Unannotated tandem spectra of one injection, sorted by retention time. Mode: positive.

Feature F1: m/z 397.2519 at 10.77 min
large (> 33 %) | 107.085,147.116,173.131,241.194,269.191,287.199,297.186,315.197,347.223
medium (8–33 %) | 135.117

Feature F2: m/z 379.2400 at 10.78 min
large (> 33 %) | 81.070,93.070,107.086,121.100,133.101,135.117,241.195,269.189,287.201,315.196

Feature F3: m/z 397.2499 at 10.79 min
large (> 33 %) | 93.070,99.081,107.084,173.132,241.197,269.188,287.201,297.186,315.195,347.222

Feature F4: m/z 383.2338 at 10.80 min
large (> 33 %) | 81.069,93.070,95.085,107.085,123.080,123.116,149.097,151.074,285.182,287.199

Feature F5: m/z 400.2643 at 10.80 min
large (> 33 %) | 107.083,123.083,123.115,151.075,269.189,287.203,315.196,333.207
medium (8–33 %) | 121.101,297.180

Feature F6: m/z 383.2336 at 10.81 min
large (> 33 %) | 93.069,107.085,121.101,123.080,123.116,151.076,151.111,179.071,287.200,333.206

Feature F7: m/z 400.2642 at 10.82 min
large (> 33 %) | 107.086,121.101,151.075,269.188,287.200,297.186,315.194,333.204
medium (8–33 %) | 137.133,165.127

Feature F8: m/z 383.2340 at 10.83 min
large (> 33 %) | 93.070,107.085,119.085,123.116,151.073,179.070,269.187,287.199,315.196,333.206

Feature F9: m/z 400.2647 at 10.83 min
large (> 33 %) | 107.085,287.205,315.194,333.208
medium (8–33 %) | 151.072,165.128,179.069,269.188,297.182,334.214

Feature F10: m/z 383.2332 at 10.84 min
large (> 33 %) | 81.070,93.070,107.084,121.101,123.078,123.116,133.100,287.199,315.191,333.204

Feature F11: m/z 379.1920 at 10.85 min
large (> 33 %) | 93.070,107.086,121.101,123.115,133.100,137.059,165.054,285.182,313.179,331.192

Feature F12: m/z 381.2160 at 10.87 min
large (> 33 %) | 81.069,107.086,123.116,133.101,137.060,165.055,285.182,303.195,313.178,331.191

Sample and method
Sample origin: Eremophila abietina
MS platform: micrOTOF-Q II
Study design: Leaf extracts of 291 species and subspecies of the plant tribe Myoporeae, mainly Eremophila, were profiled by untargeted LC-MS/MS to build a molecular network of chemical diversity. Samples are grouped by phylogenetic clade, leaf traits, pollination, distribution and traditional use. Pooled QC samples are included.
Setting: eremean
Material: leaf extract
Phylogenetic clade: h11
Title: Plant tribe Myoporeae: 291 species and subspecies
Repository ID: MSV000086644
